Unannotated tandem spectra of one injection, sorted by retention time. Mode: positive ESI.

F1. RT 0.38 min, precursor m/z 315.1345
114.8933 ... 0.05
116.8928 ... 0.03
135.0026 ... 0.06
150.9761 ... 1.00
211.0839 ... 0.02
227.1185 ... 0.03
232.9779 ... 0.08
233.0720 ... 0.03
255.1126 ... 0.03
274.9415 ... 0.02
297.1250 ... 0.02
315.1348 ... 0.13

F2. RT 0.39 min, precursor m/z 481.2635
136.9395 ... 1.00
202.9693 ... 0.06
218.9422 ... 0.75
234.9166 ... 0.21
284.9713 ... 0.06
299.9795 ... 0.03
300.9462 ... 0.70
316.9200 ... 0.72
382.9483 ... 0.13
398.9231 ... 0.10
481.2606 ... 0.36

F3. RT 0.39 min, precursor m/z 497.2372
136.9395 ... 0.20
218.9420 ... 0.13
234.9162 ... 0.08
300.9457 ... 0.05
316.9195 ... 0.19
332.8934 ... 0.03
398.9229 ... 0.05
414.8976 ... 0.01
497.2350 ... 1.00

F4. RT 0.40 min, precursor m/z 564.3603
112.8948 ... 0.33
114.8919 ... 0.30
136.9398 ... 0.60
138.9378 ... 0.54
218.9429 ... 0.39
220.9401 ... 0.33
270.8275 ... 0.24
292.8756 ... 0.43
294.8732 ... 0.49
300.9444 ... 0.72
302.9458 ... 0.72
318.9191 ... 0.39
400.9244 ... 0.31
464.9514 ... 0.40
466.7836 ... 1.00
466.9530 ... 0.69
482.9262 ... 0.60
564.3586 ... 0.47

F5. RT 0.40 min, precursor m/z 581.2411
136.9389 ... 0.43
138.9379 ... 0.38
218.9430 ... 0.41
220.9416 ... 0.31
234.9169 ... 0.09
236.9149 ... 0.24
300.9469 ... 0.48
302.9447 ... 0.46
316.9206 ... 0.34
318.9189 ... 0.95
382.9481 ... 0.09
398.9221 ... 0.11
400.9227 ... 0.27
416.8944 ... 0.14
480.9265 ... 0.29
482.9249 ... 0.90
498.8992 ... 0.26
581.2429 ... 1.00

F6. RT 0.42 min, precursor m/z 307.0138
112.8957 ... 0.03
166.9504 ... 0.03
166.9612 ... 0.01
167.0832 ... 0.01
188.0729 ... 0.01
207.0108 ... 0.01
208.9423 ... 0.01
208.9673 ... 0.03
209.0091 ... 0.02
224.9830 ... 0.02
225.0188 ... 0.01
225.0349 ... 0.04
225.1082 ... 0.01
289.1818 ... 0.01
290.0999 ... 0.01
307.0132 ... 1.00

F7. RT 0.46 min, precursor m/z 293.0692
94.9330 ... 0.03
96.9248 ... 0.04
112.8959 ... 1.00
128.9537 ... 0.04
132.0743 ... 0.03
136.9405 ... 0.18
149.0264 ... 0.04
192.0695 ... 0.04
209.1175 ... 0.05
211.0703 ... 0.06
215.1083 ... 0.03
232.9693 ... 0.04
233.0578 ... 0.06
237.1120 ... 0.05
275.1254 ... 0.05
275.1324 ... 0.02
275.1995 ... 0.09
293.0690 ... 0.51

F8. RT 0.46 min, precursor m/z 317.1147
136.9399 ... 1.00
218.9427 ... 0.41
234.9168 ... 0.15
299.1380 ... 0.03
317.1151 ... 0.74

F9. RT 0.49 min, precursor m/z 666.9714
281.0845 ... 0.10
376.9709 ... 0.23
398.2398 ... 0.09
425.1326 ... 1.00
427.1496 ... 0.33
524.8597 ... 0.10
541.0406 ... 0.13
563.0710 ... 0.31
569.1101 ... 0.27
569.2145 ... 0.10
569.2684 ... 0.10
584.9792 ... 0.23
585.1705 ... 0.10
593.2244 ... 0.10
606.8364 ... 0.14
622.7792 ... 0.14
622.9448 ... 0.25
666.9716 ... 0.19

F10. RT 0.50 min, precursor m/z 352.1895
74.1042 ... 0.01
112.9027 ... 0.05
209.0842 ... 0.07
253.1976 ... 0.12
254.9211 ... 0.22
271.2103 ... 0.03
281.1876 ... 0.03
289.1895 ... 0.12
292.1986 ... 0.20
293.1137 ... 0.37
299.1657 ... 0.09
299.1998 ... 0.09
317.2094 ... 0.12
334.2147 ... 0.06
335.2100 ... 0.03
352.1910 ... 1.00

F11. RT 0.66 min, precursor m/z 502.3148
88.0781 ... 0.02
88.1128 ... 0.47
116.1421 ... 0.02
119.0846 ... 0.01
277.2188 ... 0.01
331.1305 ... 0.01
387.1932 ... 0.01
415.2140 ... 0.04
420.2393 ... 0.02
431.3420 ... 0.02
449.3589 ... 0.03
467.3284 ... 0.01
467.3757 ... 0.05
485.3506 ... 0.02
485.3781 ... 0.04
502.3156 ... 1.00

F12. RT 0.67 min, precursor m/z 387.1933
57.0722 ... 0.03
71.0505 ... 0.03
83.0502 ... 0.05
105.0704 ... 0.03
175.0154 ... 0.59
227.0462 ... 0.06
231.0777 ... 0.11
275.0681 ... 0.21
331.1307 ... 1.00
387.1932 ... 0.57

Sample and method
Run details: method: QTOF positive mode; run type: pooled QC
Data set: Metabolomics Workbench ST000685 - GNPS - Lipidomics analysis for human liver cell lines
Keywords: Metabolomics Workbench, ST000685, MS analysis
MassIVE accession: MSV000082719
